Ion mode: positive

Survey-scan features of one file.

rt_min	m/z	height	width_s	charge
16.53	615.558	2.8e1	3	-
16.53	522.505	2.8e1	10	-
16.53	535.497	2.3e1	3	-
16.53	699.639	1.7e1	5	-
16.54	661.644	2.6e1	6	-
16.54	561.520	1.9e1	6	-
16.54	663.493	9.1e0	4	-
16.55	588.551	3.4e1	7	-
16.55	672.646	2.8e1	4	-
16.55	626.669	1.8e1	4	-
16.55	339.350	1.5e1	4	-
16.56	616.592	4.1e1	3	-
16.56	591.577	3.0e1	6	-
16.56	644.627	2.9e1	6	-
16.56	679.623	1.7e1	5	-
16.56	532.487	1.2e1	4	-
16.56	482.420	1.1e1	4	-
16.57	650.645	4.0e1	3	-
16.57	552.556	3.5e1	4	-
16.57	600.552	2.1e1	7	-
16.57	686.661	1.9e1	5	-
16.57	511.512	1.7e1	5	-
16.57	664.681	4.0e1	7	-
16.57	487.368	1.5e1	4	-
16.57	733.707	1.1e1	4	-
16.57	142.099	9.1e0	9	-
16.58	574.539	3.1e1	6	-
16.58	182.201	3.0e1	6	-
16.58	690.694	2.8e1	10	-
16.58	615.568	2.6e1	4	-
16.58	643.606	2.3e1	4	-
16.59	578.580	4.6e1	3	-
16.59	621.617	3.4e1	5	-
16.59	510.513	2.6e1	3	-
16.59	139.997	2.2e1	7	-
16.59	184.991	2.1e1	4	-
16.59	694.641	2.1e1	4	-
16.59	685.635	1.3e1	3	-
16.59	495.471	1.2e1	4	-
16.60	592.589	5.6e1	17	-
16.60	102.079	1.9e1	9	-
16.60	498.503	1.7e1	7	-
16.60	572.512	1.6e1	5	-
16.60	707.708	1.6e1	5	-
16.60	703.652	1.5e1	3	-
16.61	538.545	3.0e1	6	-
16.61	603.563	2.8e1	4	-
16.61	652.693	2.8e1	7	-
16.61	619.600	2.8e1	5	-
16.61	637.639	2.7e1	7	-
16.61	100.514	1.7e1	9	-
16.61	689.679	1.5e1	5	-
16.62	646.647	3.0e1	4	-
16.62	602.577	2.9e1	7	-
16.62	540.558	2.6e1	4	1
16.62	677.669	2.4e1	7	-
16.62	690.685	2.1e1	4	-
16.62	659.641	1.9e1	7	-
16.62	496.494	1.6e1	4	-
16.62	243.895	1.6e1	8	-
16.62	748.737	1.1e1	4	-
16.62	606.599	5.3e1	7	-
16.62	594.606	4.7e1	5	-
16.62	596.609	4.1e1	3	-
16.62	618.599	3.5e1	3	-
16.62	624.636	3.3e1	4	-
16.62	617.578	2.3e1	4	-
16.62	684.642	1.7e1	4	-
16.62	482.476	1.3e1	4	-
16.62	265.970	1.3e1	3	-
16.62	516.466	1.1e1	3	-
16.62	486.507	1.0e1	3	-
16.62	530.461	1.0e1	6	-
16.63	523.514	1.6e1	3	-
16.63	675.678	1.2e1	5	-
16.63	484.486	1.2e1	5	-
16.63	752.715	1.0e1	4	-
16.63	736.735	9.1e0	6	-
16.64	552.564	4.2e1	4	-
16.64	103.963	2.2e1	5	-
16.64	643.593	1.6e1	4	-
16.64	597.628	1.4e1	3	-
16.64	571.483	1.3e1	4	-
16.64	927.253	1.1e1	5	-
16.64	513.533	1.0e1	9	-
16.65	604.589	4.2e1	4	-
16.65	590.578	3.4e1	5	-
16.66	678.693	2.2e1	6	-
16.66	726.669	1.4e1	6	-
16.67	676.688	3.3e1	6	-
16.67	662.661	3.2e1	4	-
16.67	648.652	2.9e1	4	-
16.67	526.537	2.7e1	15	-
16.67	593.596	2.4e1	6	-
16.68	562.537	3.5e1	4	-
16.68	631.607	2.6e1	6	-
16.68	551.544	2.6e1	3	-
16.68	581.593	2.2e1	4	-
16.68	569.596	1.6e1	7	-
16.68	607.607	3.1e1	7	-
16.68	623.646	2.9e1	10	-
16.68	783.582	2.7e1	4	-
16.68	520.484	2.3e1	5	-
16.68	570.599	1.8e1	5	-
16.68	149.934	8.8e0	4	-
16.69	608.622	5.3e1	8	-
16.70	522.511	2.1e1	5	-
16.70	730.716	1.4e1	5	-
16.70	511.490	1.3e1	7	-
16.70	480.462	9.1e0	3	-
16.71	146.989	4.1e1	8	-
16.71	662.668	3.3e1	9	-
16.71	399.310	2.2e1	5	-
16.71	575.546	2.2e1	10	-
16.71	612.542	1.4e1	8	-
16.71	519.476	1.1e1	6	-
16.72	578.571	5.3e1	14	-
16.72	636.638	4.5e1	5	-
16.72	603.570	2.5e1	6	-
16.72	629.587	2.2e1	4	-
16.72	613.563	2.0e1	5	-
16.72	615.575	1.7e1	3	-
16.72	355.295	1.1e1	5	-
16.72	183.199	1.0e1	4	-
16.73	595.592	2.8e1	4	-
16.73	573.511	2.5e1	12	-
16.73	675.666	2.1e1	3	-
16.73	549.512	1.8e1	4	-
16.73	310.320	7.1e0	4	-
16.73	630.606	3.5e1	19	-
16.73	567.570	2.7e1	7	-
16.73	508.496	2.7e1	4	-
16.73	645.606	2.1e1	7	-
16.73	535.503	2.1e1	4	-
16.73	215.131	1.5e1	4	-
16.74	608.609	5.5e1	5	1
16.74	650.648	3.8e1	7	-
16.74	579.582	3.7e1	4	-
16.74	589.546	2.9e1	5	-
16.74	103.960	2.3e1	21	-
16.74	586.507	1.2e1	3	-
16.75	564.557	4.1e1	15	-
16.75	602.581	3.3e1	6	-
16.75	546.511	2.2e1	10	-
16.75	124.093	1.2e1	15	-
16.76	646.635	4.3e1	10	-
16.76	146.986	3.9e1	5	-
16.76	604.588	3.5e1	2	-
16.76	596.617	3.3e1	3	-
16.76	229.148	1.5e1	4	-
16.76	715.700	1.5e1	6	-
16.76	641.592	1.4e1	5	-
16.76	147.936	9.1e0	4	-
16.76	407.333	7.1e0	4	-
16.77	590.569	4.4e1	9	-
16.77	717.730	1.6e1	5	-
16.77	520.495	1.5e1	5	-
16.77	547.495	1.3e1	4	-
16.77	541.535	8.1e0	3	-
16.78	521.492	2.3e1	10	-
16.78	243.891	9.1e0	6	-
16.79	568.589	4.1e1	10	-
16.79	593.579	3.4e1	4	-
16.79	658.626	2.6e1	5	-
16.79	595.606	3.2e1	5	-
16.79	526.550	2.3e1	5	-
16.79	525.534	1.5e1	3	-
16.79	514.541	1.3e1	6	-
16.80	638.653	3.8e1	6	-
16.80	616.586	3.8e1	8	-
16.80	577.549	3.5e1	5	-
16.80	633.612	2.7e1	7	-
16.80	611.635	1.7e1	4	-
16.81	414.287	3.4e1	10	-
16.81	170.102	1.2e1	8	-
16.82	582.604	3.8e1	3	-
16.82	600.556	2.6e1	8	-
16.82	684.652	2.3e1	7	-
16.82	250.193	1.7e1	7	-
16.82	689.675	1.4e1	6	-
16.82	112.019	9.1e0	5	-
16.83	550.545	3.7e1	9	-
16.83	510.514	2.1e1	8	-
16.83	639.558	1.0e1	4	-
16.83	157.091	1.0e1	8	-
16.84	704.715	2.2e1	7	-
16.84	575.415	1.2e1	4	-
16.84	594.602	5.7e1	10	-
16.84	580.590	5.3e1	11	-
16.84	581.584	3.6e1	5	-
16.84	605.582	3.3e1	8	-
16.84	660.644	3.3e1	4	-
16.84	589.553	2.0e1	4	-
16.84	700.689	1.8e1	3	-
16.84	517.444	1.1e1	8	-
16.84	527.531	9.1e0	4	-
16.85	588.546	3.2e1	5	-
16.85	279.172	1.3e1	4	-
16.86	628.588	2.9e1	4	-
16.86	540.555	2.8e1	5	-
16.86	642.585	2.6e1	8	-
16.86	732.734	2.2e1	5	-
16.86	535.503	2.2e1	9	-
16.86	542.448	1.0e1	4	-
16.87	618.602	4.7e1	6	-
16.87	607.601	3.8e1	9	-
16.87	662.670	3.3e1	6	-
16.87	674.655	2.9e1	7	-
16.87	534.505	2.1e1	4	-
16.87	611.618	1.6e1	4	-
16.87	102.094	1.5e1	5	-
16.87	558.493	1.4e1	4	-
16.88	622.638	4.5e1	5	-
16.88	645.615	2.9e1	5	-
16.88	602.558	2.9e1	6	-
16.88	567.572	2.6e1	4	-
16.88	569.584	2.1e1	5	-
16.88	601.544	2.0e1	11	-
16.88	521.480	1.7e1	9	-
16.88	703.532	8.1e0	4	-
16.89	635.631	2.7e1	9	-
16.89	484.491	2.1e1	8	-
16.89	688.659	2.1e1	9	-
16.89	625.645	1.9e1	4	-
16.89	742.703	1.1e1	7	-
16.89	526.417	1.1e1	5	-
16.89	470.480	1.0e1	4	-
16.90	604.583	4.8e1	8	-
16.90	650.656	4.1e1	4	-
16.90	552.554	4.0e1	6	-
16.90	638.636	3.8e1	6	-
16.90	579.567	3.4e1	9	-
16.90	536.522	2.9e1	10	-
16.90	479.431	1.1e1	3	-
16.90	530.451	1.1e1	4	-
16.90	662.648	4.1e1	4	-
16.90	102.130	4.0e1	8	-
16.90	182.199	3.5e1	8	-
16.90	623.624	3.3e1	4	-
16.90	577.556	3.1e1	7	-
16.90	565.563	2.7e1	3	-
16.90	569.595	2.3e1	4	-
16.90	661.634	2.1e1	9	-
16.90	670.624	1.7e1	5	-
16.91	636.649	4.2e1	6	-
16.91	610.622	4.0e1	6	-
16.91	605.594	3.2e1	5	-
16.91	146.987	3.0e1	6	-
16.91	524.524	3.0e1	12	-
16.91	664.673	2.8e1	3	-
16.91	645.601	1.9e1	5	-
16.91	758.721	1.2e1	3	-
16.91	490.450	9.1e0	4	-
16.92	606.602	5.3e1	14	-
16.92	568.580	3.8e1	4	-
16.92	538.546	3.6e1	4	-
16.92	215.135	1.7e1	4	-
16.92	712.673	1.7e1	3	-
16.92	129.996	1.4e1	10	-
16.92	158.966	8.1e0	5	-
16.93	596.608	3.7e1	5	-
16.93	660.637	3.3e1	3	-
16.93	754.690	8.1e0	3	-
16.94	634.643	4.7e1	6	-
16.94	525.527	2.1e1	5	-
16.94	643.597	2.0e1	6	-
16.94	526.542	2.0e1	5	-
16.94	112.022	7.1e0	8	-
16.95	552.564	4.2e1	4	-
16.95	576.552	2.4e1	4	-
16.95	561.516	2.0e1	5	-
16.95	640.695	1.7e1	5	-
16.95	583.601	2.1e1	7	-
16.95	506.490	1.3e1	4	-
16.97	193.167	5.2e1	3	-
16.97	352.336	3.9e1	3	-
16.97	664.691	2.7e1	3	-
16.97	619.451	1.3e1	8	-
16.98	340.037	4.7e1	3	-
16.98	267.189	4.6e1	3	-
16.98	384.356	3.0e1	3	-
16.98	587.528	1.5e1	3	-
16.98	758.756	7.1e0	3	-
16.99	650.679	4.2e1	4	-
16.99	268.270	4.1e1	3	-
16.99	375.309	2.1e1	5	-
17.00	282.290	3.7e1	4	-
17.00	340.791	3.5e1	5	-
17.00	336.339	3.0e1	5	-
17.00	620.446	8.1e0	4	-
17.01	193.166	5.4e1	3	-
17.01	211.176	5.3e1	5	-
17.01	175.156	5.3e1	4	-
17.01	198.186	3.0e1	5	-
17.01	340.932	2.5e1	5	-
17.01	191.148	2.3e1	5	-
17.01	716.710	1.4e1	5	-
17.02	577.564	2.3e1	4	-
17.03	624.641	3.8e1	4	-
17.04	565.550	3.5e1	2	-
17.04	670.634	2.3e1	3	-
17.04	635.644	2.3e1	3	-
17.04	653.682	1.9e1	4	-
17.04	570.614	1.7e1	3	-
17.04	669.607	1.4e1	3	-
17.05	607.609	3.0e1	7	-
17.06	582.600	5.1e1	5	-
17.06	604.595	4.7e1	4	-
17.06	536.531	4.6e1	7	-
17.06	627.561	3.0e1	3	-
17.06	680.696	2.9e1	7	-
17.06	560.529	2.8e1	4	-
17.06	512.528	2.8e1	5	-
17.06	598.624	2.6e1	6	-
17.06	703.673	1.5e1	4	-
17.06	605.581	4.1e1	3	-
17.06	663.661	2.4e1	5	-
17.06	687.673	2.0e1	6	-
17.06	559.490	1.6e1	4	-
17.06	491.445	1.3e1	4	-
17.06	486.258	1.0e1	4	-
17.07	564.549	5.4e1	8	-
17.07	650.659	5.1e1	2	-
17.07	552.563	4.7e1	6	-
17.07	579.576	4.2e1	5	-
17.07	391.296	3.5e1	4	-
17.07	532.496	3.2e1	7	-
17.07	695.651	2.8e1	4	-
17.07	600.531	2.3e1	4	-
17.08	550.545	5.2e1	7	-
17.08	593.583	4.5e1	13	-
17.08	623.622	4.5e1	4	-
17.08	633.623	3.8e1	4	-
17.08	595.600	3.7e1	5	-
17.08	688.673	3.5e1	7	-
17.08	548.527	3.3e1	6	-
17.08	539.539	3.2e1	5	-
17.08	613.543	1.6e1	5	-
17.08	740.724	1.5e1	6	-
17.08	754.737	1.1e1	6	-
17.08	770.770	1.1e1	5	-
17.09	413.274	4.1e1	5	-
17.09	526.535	3.4e1	4	-
17.09	668.628	3.4e1	5	-
17.09	103.962	2.2e1	11	-
17.09	547.514	2.1e1	6	-
17.09	158.968	1.9e1	5	-
17.09	758.761	1.2e1	5	-
17.09	105.964	1.1e1	5	-
17.09	1000.772	1.0e1	4	-
17.10	601.551	3.0e1	6	-
17.10	535.501	3.0e1	11	-
17.11	617.584	3.4e1	8	-
17.11	551.534	3.3e1	6	-
17.11	553.543	3.3e1	7	-
17.11	575.541	2.4e1	9	-
17.11	737.552	2.2e1	4	-
17.11	733.741	1.6e1	10	-
17.12	548.519	4.4e1	6	-
17.12	747.539	4.2e1	5	-
17.12	628.588	2.9e1	9	-
17.12	736.546	2.6e1	4	-
17.12	571.486	2.4e1	10	-
17.12	744.498	2.0e1	5	-
17.12	742.748	1.3e1	4	-
17.12	576.556	5.5e1	3	-
17.12	624.648	5.2e1	7	-
17.12	619.601	4.7e1	5	-
17.12	577.558	3.8e1	7	-
17.12	589.557	3.6e1	12	-
17.12	695.504	2.9e1	4	-
17.12	533.497	2.2e1	3	-
17.12	518.478	2.1e1	3	-
17.13	676.670	5.0e1	4	-
17.13	534.512	3.2e1	5	-
17.13	659.627	2.6e1	7	-
17.13	766.550	2.3e1	5	-
17.13	111.024	1.4e1	4	-
17.14	636.639	5.4e1	5	1
17.14	646.625	5.3e1	11	1
17.14	552.553	5.2e1	9	-
17.14	146.985	4.1e1	29	-
17.14	685.652	1.9e1	2	-
17.14	599.533	1.9e1	4	-
17.15	630.598	5.1e1	3	-
17.15	694.709	3.6e1	5	-
17.15	643.596	2.6e1	5	-
17.15	492.468	2.1e1	5	-
17.15	699.233	1.2e1	4	-
17.16	550.533	5.5e1	8	-
17.16	579.575	4.4e1	5	-
17.16	644.618	4.3e1	5	-
17.16	673.653	2.4e1	10	-
17.16	712.226	1.1e1	4	-
17.17	182.197	3.7e1	8	-
17.17	661.648	3.7e1	6	-
17.17	512.515	3.4e1	4	-
17.17	539.549	2.9e1	6	-
17.17	525.517	2.0e1	6	-
17.17	698.235	1.6e1	6	-
